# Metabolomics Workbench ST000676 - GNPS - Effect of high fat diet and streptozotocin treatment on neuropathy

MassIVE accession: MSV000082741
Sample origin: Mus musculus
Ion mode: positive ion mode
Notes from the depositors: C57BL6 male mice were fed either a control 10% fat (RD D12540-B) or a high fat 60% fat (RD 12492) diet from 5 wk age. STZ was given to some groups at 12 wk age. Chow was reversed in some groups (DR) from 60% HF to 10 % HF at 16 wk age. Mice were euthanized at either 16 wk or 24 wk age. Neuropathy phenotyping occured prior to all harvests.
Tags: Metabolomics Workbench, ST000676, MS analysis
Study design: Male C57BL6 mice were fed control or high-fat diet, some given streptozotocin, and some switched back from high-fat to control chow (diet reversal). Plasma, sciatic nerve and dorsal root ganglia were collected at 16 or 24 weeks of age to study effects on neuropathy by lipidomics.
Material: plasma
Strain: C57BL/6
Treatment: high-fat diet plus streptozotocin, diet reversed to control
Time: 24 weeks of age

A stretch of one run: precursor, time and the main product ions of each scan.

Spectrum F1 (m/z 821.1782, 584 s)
515.7073 | 5
516.7159 | 30
517.6980 | 2
517.7250 | 15
518.7206 | 3
612.8664 | 4
612.8868 | 14
612.9253 | 6
613.8868 | 7
613.9069 | 3
743.6248 | 4
760.9431 | 3
785.6670 | 2
803.6600 | 2
803.6771 | 2
804.6487 | 2
804.6882 | 7
821.1820 | 100

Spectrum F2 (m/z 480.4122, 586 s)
88.1119 | 100
89.1152 | 36
90.1193 | 5
167.9928 | 13
462.2520 | 11
463.3817 | 4

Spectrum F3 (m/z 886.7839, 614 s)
580.8229 | 5
581.8340 | 78
582.8380 | 36
613.8871 | 36
614.8906 | 23
868.8419 | 11
869.7477 | 5
877.7285 | 5
886.7745 | 100

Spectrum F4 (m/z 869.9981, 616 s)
184.0708 | 6
549.4987 | 24
551.4774 | 5
551.5221 | 37
575.4948 | 15
577.5010 | 5
587.5672 | 5
596.5064 | 15
597.4979 | 46
782.5596 | 100
782.5840 | 17
811.6550 | 56
837.7633 | 6
852.6870 | 18
869.9995 | 12

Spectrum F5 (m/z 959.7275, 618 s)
877.7275 | 100
901.7324 | 8
959.7257 | 71

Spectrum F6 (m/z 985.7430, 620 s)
903.7432 | 100
927.7458 | 93

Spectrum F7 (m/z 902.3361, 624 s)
577.5175 | 5
578.5250 | 10
579.5289 | 17
580.5274 | 14
597.8628 | 37
601.5215 | 43
602.5219 | 100
603.5279 | 64
604.5365 | 43
605.5446 | 17
613.8893 | 17
884.7814 | 12
885.7792 | 8

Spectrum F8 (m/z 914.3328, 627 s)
608.8628 | 7
609.8693 | 53
610.8758 | 56
611.8815 | 48
612.8878 | 31
613.8950 | 15
914.3290 | 100

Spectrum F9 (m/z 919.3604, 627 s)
612.8889 | 14
613.8914 | 71
614.8954 | 87
615.9048 | 21
916.4210 | 5
919.3561 | 100

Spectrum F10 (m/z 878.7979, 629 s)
575.5165 | 1
576.5070 | 3
577.5113 | 7
578.5137 | 12
579.5218 | 11
580.5317 | 7
581.5305 | 4
602.5244 | 2
603.5279 | 6
604.5292 | 10
605.5333 | 7
606.5439 | 1
607.5500 | 1
720.5785 | 1
861.7802 | 3
878.8010 | 100

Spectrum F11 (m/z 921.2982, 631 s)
613.8933 | 2
614.8957 | 7
615.9000 | 11
616.9022 | 10
918.3703 | 1
921.3058 | 100

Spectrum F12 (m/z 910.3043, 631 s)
604.8404 | 1
605.8413 | 11
606.8500 | 16
607.8523 | 13
608.8627 | 12
609.8663 | 8
610.8763 | 8
611.8805 | 5
612.8836 | 3
613.8935 | 1
627.5426 | 1
628.5321 | 1
719.5757 | 1
907.4015 | 1
910.3052 | 100

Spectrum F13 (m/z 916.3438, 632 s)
610.8745 | 7
611.8809 | 50
612.8879 | 46
613.8940 | 21
614.8932 | 3
916.3428 | 100

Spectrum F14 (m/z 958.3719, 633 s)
59.0628 | 5
958.3786 | 100

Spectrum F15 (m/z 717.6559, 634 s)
369.3532 | 29
370.3550 | 93
371.3582 | 100
372.3625 | 36
395.3683 | 4
396.3677 | 5
700.6065 | 8

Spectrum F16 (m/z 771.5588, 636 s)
343.1939 | 43
369.3557 | 16
771.5680 | 100

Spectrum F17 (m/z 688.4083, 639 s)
149.0246 | 5
150.0255 | 5
277.2167 | 8
309.2456 | 5
369.3519 | 100
391.2804 | 8
392.2893 | 9
393.2897 | 14
483.3667 | 6
671.5177 | 11

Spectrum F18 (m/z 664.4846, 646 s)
147.1256 | 5
369.3574 | 100
377.2601 | 4
495.2715 | 7
495.2942 | 10
496.2531 | 7
496.2788 | 7
496.2951 | 5
551.3372 | 8
552.3204 | 10
552.3484 | 21
604.0257 | 5
608.3954 | 31
629.5267 | 19
629.5522 | 11
647.5497 | 23
647.5793 | 6

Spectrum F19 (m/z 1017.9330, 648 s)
369.3519 | 32
737.6969 | 1
959.8063 | 8
1017.9380 | 100

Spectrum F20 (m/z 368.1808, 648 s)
88.1124 | 100
89.1157 | 51
90.1173 | 6
323.3150 | 5

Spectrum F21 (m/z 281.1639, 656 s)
149.0229 | 54
150.0265 | 78
151.0279 | 100
205.0874 | 4
206.0898 | 7
207.0921 | 16
281.1669 | 20

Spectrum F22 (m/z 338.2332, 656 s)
59.0625 | 54
60.0669 | 3
60.0836 | 26
84.0869 | 3
88.1114 | 9
101.0637 | 3
121.1039 | 4
149.0233 | 6
174.1251 | 4
254.1484 | 5
255.0943 | 5
256.2656 | 3
279.1624 | 9
320.2283 | 3
321.2039 | 3
321.3191 | 5
338.2315 | 100

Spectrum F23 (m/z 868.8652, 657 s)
579.5359 | 55
580.5391 | 100
581.5415 | 99

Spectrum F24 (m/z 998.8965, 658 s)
315.2263 | 8
641.5093 | 53
642.5126 | 100
894.7573 | 5
938.6535 | 4
998.9038 | 68

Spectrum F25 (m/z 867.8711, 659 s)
579.5344 | 76
580.5378 | 100

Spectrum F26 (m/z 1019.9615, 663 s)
369.3522 | 37
737.6968 | 4
937.8271 | 12
1019.9537 | 100

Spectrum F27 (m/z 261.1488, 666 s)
98.9745 | 100
99.9758 | 20
102.1236 | 6
139.9994 | 40
141.0119 | 10
152.1086 | 5
156.9871 | 25
158.9933 | 30
159.9980 | 36
164.9534 | 10
220.0578 | 24
226.1396 | 24
242.9659 | 6
243.1387 | 13
244.1427 | 31

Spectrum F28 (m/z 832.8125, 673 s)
533.5294 | 10
535.5461 | 51
559.5424 | 31
561.5612 | 12
832.8141 | 100

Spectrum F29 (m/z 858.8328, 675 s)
557.5349 | 1
559.5447 | 20
561.5605 | 29
563.5773 | 4
585.5568 | 4
587.5813 | 2
841.8013 | 5
858.8256 | 100

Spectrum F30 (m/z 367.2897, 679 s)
88.1123 | 100
89.1154 | 34

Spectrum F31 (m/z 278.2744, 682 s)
98.9749 | 6
121.0262 | 4
149.0221 | 100
158.0110 | 16
205.0844 | 15

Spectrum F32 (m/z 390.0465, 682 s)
88.1098 | 6
149.0281 | 22
150.0248 | 5
263.0261 | 29
313.2607 | 23
329.9688 | 16
346.0238 | 25
349.0582 | 17
355.2307 | 83
355.2599 | 25
355.2905 | 100
373.3155 | 17

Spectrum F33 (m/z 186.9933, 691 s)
104.9922 | 100
127.9565 | 13
169.9655 | 13
186.9949 | 42

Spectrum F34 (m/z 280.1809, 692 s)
121.0281 | 5
149.0228 | 100
150.0262 | 99
205.0854 | 7
206.0891 | 15

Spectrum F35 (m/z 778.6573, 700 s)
221.0463 | 12
237.0390 | 4
461.2950 | 6
473.3293 | 20
489.3239 | 4
491.3374 | 5
579.5366 | 4
617.1818 | 7
725.6067 | 5
743.6219 | 86
761.6348 | 17
778.6594 | 100

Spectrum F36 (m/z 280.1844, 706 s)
121.0276 | 5
149.0224 | 100
150.0258 | 99
205.0851 | 6
206.0886 | 15

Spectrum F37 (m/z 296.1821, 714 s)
149.0225 | 100
205.0854 | 18
279.1591 | 19

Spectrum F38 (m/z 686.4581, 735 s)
149.0222 | 23
167.0322 | 6
205.0851 | 7
279.1584 | 31
391.2828 | 100
686.4530 | 20
